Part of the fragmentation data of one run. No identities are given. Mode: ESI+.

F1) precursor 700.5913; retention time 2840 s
184.0731 24
226.9517 47
252.2684 16
264.2690 100
265.2714 21
282.2780 14
337.2763 10
362.9288 14
502.4979 9
520.5085 22

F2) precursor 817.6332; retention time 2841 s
111.1231 40
133.0596 31
157.0801 33
184.0729 44
226.9497 100
353.1892 32
362.9304 48
498.9000 31
685.4330 40
746.4948 32

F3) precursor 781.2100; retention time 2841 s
113.1314 22
122.0947 40
146.9799 37
158.9631 26
184.0725 100
226.9541 50
387.2872 46
413.2619 28
639.5723 24
734.5134 24

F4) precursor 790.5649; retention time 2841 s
128.1072 6
184.0731 17
226.9516 10
362.9206 7
459.3879 6
722.5592 100
723.5563 34
724.5619 18
725.5565 6
790.5648 6

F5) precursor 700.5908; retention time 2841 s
158.9640 8
184.0740 31
226.9524 43
264.2684 100
265.2721 25
282.2791 10
337.2768 8
362.9268 15
430.9138 9
520.5079 19

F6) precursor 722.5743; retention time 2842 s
164.0074 24
184.0728 100
185.0721 18
226.9529 24
664.4507 11
666.4874 13
679.4708 10
680.4744 10
685.4387 81
686.4371 20

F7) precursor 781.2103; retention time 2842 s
122.0982 68
145.0076 36
145.1034 31
164.0080 50
184.0718 66
226.9521 100
362.9230 58
393.2996 43
430.9139 46
777.5331 39

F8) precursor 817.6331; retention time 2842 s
158.9586 34
184.0741 68
200.9517 37
226.9561 100
270.9767 53
346.0146 37
362.9291 44
566.8883 32
746.5089 35
758.5176 47

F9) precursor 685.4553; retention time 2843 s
129.9882 39
207.0937 41
226.9519 98
244.2204 37
250.2567 37
264.2693 100
265.2795 63
265.9632 41
362.9148 44
616.1425 72

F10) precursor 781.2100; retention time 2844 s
121.0905 41
164.0134 49
184.0774 100
226.9525 67
300.1279 41
361.2718 43
387.2928 66
393.2956 46
498.8986 49
779.2242 52

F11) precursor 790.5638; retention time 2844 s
184.0731 18
226.9548 15
243.9390 8
362.9346 9
430.9141 7
694.2601 7
722.5543 100
723.5590 38
724.5668 13
725.5594 7

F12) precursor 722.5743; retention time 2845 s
164.0095 46
184.0746 100
226.9500 23
294.9395 10
498.2909 11
664.4798 10
679.4606 16
681.4785 9
685.4375 95
686.4422 11

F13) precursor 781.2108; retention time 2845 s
116.1089 23
164.0102 23
177.1275 22
184.0737 100
226.9515 36
362.9262 27
414.2683 27
500.3733 23
639.5695 38
725.5433 23

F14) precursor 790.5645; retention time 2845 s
135.1222 8
184.0730 9
226.9529 16
585.5289 8
722.5582 100
723.5568 90
724.5455 9
724.5885 14
726.5629 9
735.5328 8

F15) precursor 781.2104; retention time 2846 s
95.0785 25
120.9660 44
122.0963 30
184.0754 100
223.0633 25
226.9519 32
362.9272 31
385.2440 24
387.2926 49
498.9004 25

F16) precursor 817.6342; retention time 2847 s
157.0795 100
184.0739 58
226.9523 58
226.9910 26
269.9665 28
272.0940 25
430.9191 36
442.3548 27
634.5394 28
685.4568 62

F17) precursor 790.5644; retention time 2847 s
146.9815 9
184.0740 17
226.9522 11
242.9256 7
362.9242 6
430.9168 6
722.5554 100
723.5606 48
724.5582 10
744.6034 7

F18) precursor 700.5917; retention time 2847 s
184.0739 36
226.9525 61
264.2693 100
265.2719 29
282.2820 16
294.9377 8
337.2720 11
362.9264 14
502.4995 10
520.5085 22

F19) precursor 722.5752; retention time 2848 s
164.0085 12
184.0735 100
226.9525 14
279.2627 8
664.4694 19
665.4662 8
679.4516 12
681.4916 9
685.4415 88
686.4399 30

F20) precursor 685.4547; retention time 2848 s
226.9610 58
252.2705 56
255.9372 53
264.2711 100
265.9698 58
350.0795 53
366.8893 61
378.9055 67
411.3266 53
616.1491 86

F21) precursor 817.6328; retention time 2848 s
135.0043 43
169.1984 37
184.0732 40
226.9507 73
270.9766 63
362.9305 35
515.8879 35
583.8840 38
685.4338 100
815.6791 37

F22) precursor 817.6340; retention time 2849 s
122.1142 37
184.0679 35
226.9509 100
227.0952 33
362.9233 53
430.9131 58
430.9525 33
685.4280 52
722.4768 35
761.5071 38

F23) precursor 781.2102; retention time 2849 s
104.1073 33
164.0130 79
184.0748 69
226.9464 58
387.2853 45
388.2896 39
393.2950 100
452.8055 34
685.4268 51
734.5206 39

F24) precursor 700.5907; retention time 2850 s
184.0747 41
226.9511 46
252.2678 9
264.2679 100
265.2713 26
282.2785 9
337.2729 10
362.9267 12
502.4978 11
520.5075 19

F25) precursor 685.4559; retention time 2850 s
226.9545 55
230.1494 30
264.2674 100
413.2809 38
444.3295 35
504.4188 35
504.5036 38
529.6785 32
543.4311 30
627.3815 31

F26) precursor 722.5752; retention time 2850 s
164.0080 16
184.0727 78
226.9505 15
242.9286 10
498.2821 19
499.2812 8
540.4696 8
679.4656 11
685.4363 100
686.4354 16

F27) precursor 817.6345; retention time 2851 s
124.9381 41
152.1386 41
158.9632 100
184.0747 88
226.9521 88
362.9353 51
367.2126 39
430.9159 49
452.2854 49
758.5106 44

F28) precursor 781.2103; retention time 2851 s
107.0723 31
122.0993 47
182.0293 29
184.0746 100
226.9493 41
337.2829 35
339.2720 31
387.2814 71
430.9161 48
642.4905 31

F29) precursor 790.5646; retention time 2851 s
184.0739 10
226.9548 23
242.9262 10
430.9166 12
722.5551 100
723.5597 55
724.5576 29
725.5599 9
732.4883 14
788.5169 9

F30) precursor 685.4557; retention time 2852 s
205.0191 62
210.0800 68
252.2831 62
264.2674 59
265.2731 100
362.9234 57
373.2342 68
459.2382 57
593.9772 57
674.3267 70

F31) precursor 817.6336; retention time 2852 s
120.9616 34
157.0865 64
226.9520 100
264.2024 36
294.9355 48
430.9093 36
685.4470 46
758.5281 46
759.5743 38
761.5344 36

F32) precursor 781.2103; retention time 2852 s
113.1313 37
122.0971 53
158.9647 50
164.0098 71
184.0758 100
226.9503 47
269.2301 42
362.9347 72
387.2967 42
393.2864 44

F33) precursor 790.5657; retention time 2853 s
122.0947 12
184.0736 9
226.9511 25
294.9395 9
362.9212 13
722.5546 100
723.5527 43
724.5468 10
744.5216 9
744.5583 9

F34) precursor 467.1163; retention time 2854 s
129.9862 100
138.9810 26
158.9652 43
197.9801 19
215.1297 32
215.1822 27
226.9574 44
227.2035 27
315.1633 27

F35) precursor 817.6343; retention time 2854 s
132.0546 72
153.1361 61
155.1254 64
164.0124 61
197.0868 61
226.9548 67
286.1761 69
362.9301 100
414.2602 61
430.9204 75

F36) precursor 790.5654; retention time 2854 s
164.0124 8
184.0748 10
226.9558 17
242.9228 8
362.9283 7
722.5579 100
723.5573 57
724.5687 11
732.5164 9
745.5503 7

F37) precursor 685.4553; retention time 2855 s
120.9681 33
226.9503 76
232.9147 28
264.2663 100
265.2671 38
282.2713 32
344.2636 28
599.0560 35
641.5541 29
644.8264 31

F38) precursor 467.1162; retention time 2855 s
90.9797 55
158.9649 93
226.9527 70
278.1479 63
397.2133 47
399.1658 47
399.2883 100

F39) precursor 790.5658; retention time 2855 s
158.9621 7
184.0729 31
226.9517 24
673.7535 8
722.5552 100
723.5546 57
724.5653 20
731.4919 8
732.5010 9
790.5712 10

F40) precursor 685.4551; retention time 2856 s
226.9511 81
242.9297 49
264.2703 79
265.2675 100
298.9135 49
498.8981 51
520.4998 49
616.1490 79
617.3985 56
619.1633 65

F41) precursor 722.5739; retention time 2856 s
164.0083 11
184.0739 58
226.9495 10
498.2841 6
542.4919 6
664.4720 6
666.4739 5
679.4839 6
685.4357 100
686.4423 29

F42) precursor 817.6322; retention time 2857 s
146.9957 35
150.1274 55
156.1386 58
157.0774 45
184.0733 100
226.9513 46
321.1493 39
430.9038 62
746.4958 49
758.5135 42

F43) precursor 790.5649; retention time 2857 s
184.0723 20
226.9524 16
226.9789 7
666.4716 8
722.5524 100
723.5611 41
724.5619 14
725.5381 10
731.4944 9
744.5667 6

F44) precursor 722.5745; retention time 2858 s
145.9965 7
164.0085 11
184.0737 66
226.9513 9
498.2805 6
664.4654 6
666.4760 7
681.4890 7
685.4365 100
686.4352 18

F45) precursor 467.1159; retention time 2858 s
129.9887 53
158.9619 100
225.0688 39
226.9535 65
321.1776 45
329.2588 37
352.9047 37
385.2826 47
399.1807 37
464.4377 37

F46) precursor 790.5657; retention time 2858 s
124.0880 11
158.9596 11
164.0102 7
184.0731 14
226.9489 10
722.5512 100
723.5563 60
724.5628 13
725.5688 12
731.4987 9

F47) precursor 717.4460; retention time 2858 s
98.9852 5
184.0740 74
193.1619 5
226.9504 12
242.9276 10
243.1353 7
379.9095 6
497.2790 100
498.2826 20
499.2910 5

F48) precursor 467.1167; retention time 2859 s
120.9352 32
129.9863 32
158.9630 100
222.1077 44
226.9491 32
233.0541 39
244.2622 25
399.1750 27
465.4233 32

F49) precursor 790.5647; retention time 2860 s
147.9815 11
184.0741 17
226.9550 13
722.5543 100
723.5577 53
724.5646 20
731.4952 12
744.5396 14
788.5534 10
790.5594 16

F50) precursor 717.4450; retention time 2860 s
137.0982 8
151.1099 6
184.0737 70
185.0760 7
193.1603 6
226.9514 10
242.9283 13
497.2813 100
497.6770 5
498.2824 33

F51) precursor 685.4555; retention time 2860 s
158.9697 30
226.9523 100
264.2691 73
363.1515 37
504.4192 36
537.8410 33
615.1348 36
628.3236 37
664.6656 33
682.4385 42

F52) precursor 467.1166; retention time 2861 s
129.9823 49
158.9653 100
197.9696 80
226.9489 67
267.1089 37
399.1730 37
401.1615 37

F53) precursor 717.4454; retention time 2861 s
137.0983 6
151.1135 6
184.0735 52
226.9501 8
243.1386 12
310.9210 6
497.2794 100
498.2820 40
499.2843 7
715.4810 6

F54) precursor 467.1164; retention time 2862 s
139.0702 26
158.9649 100
223.1879 27
226.9495 38
244.2669 30
302.2121 31
320.0885 27
332.2311 27
385.1814 26
446.0881 30

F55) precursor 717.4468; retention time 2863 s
151.1122 7
184.0740 70
187.0720 6
193.1553 16
242.9247 8
243.1332 10
497.2808 100
498.2803 39
499.2903 6
661.3522 6

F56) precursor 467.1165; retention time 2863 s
129.9887 77
131.8285 54
197.9746 57
226.9543 100
227.9592 57
231.1007 60
254.2574 71
258.1907 60
291.1990 60
465.2231 94

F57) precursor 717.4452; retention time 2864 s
148.9312 4
184.0739 55
185.0768 9
193.1560 9
226.9520 12
243.1367 9
497.2781 100
498.2830 31
499.2925 9
515.2878 4

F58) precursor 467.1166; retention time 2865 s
128.9543 56
129.9866 100
198.9946 56
225.2028 64
226.9498 53
241.2250 56
270.2436 64
393.2565 64
399.1723 53
454.7072 69

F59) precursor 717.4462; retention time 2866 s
184.0735 58
185.0751 5
193.1541 9
226.9497 18
242.9243 6
243.1357 11
362.9380 7
441.2145 4
497.2791 100
498.2813 24

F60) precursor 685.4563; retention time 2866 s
226.9563 100
264.2717 65
553.1688 42
661.5890 47

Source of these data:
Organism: Homo sapiens
Instrument: maXis
Study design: Sputum samples from people with cystic fibrosis are compared with samples from non-CF (healthy) individuals by LC-MS/MS on a maXis instrument. The design supports a comparison of disease groups.
Clinical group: cystic fibrosis
Material: sputum
Method: maXis instrument, HPLC
Data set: CF sputum HPLC CF v non-CF maxis
MassIVE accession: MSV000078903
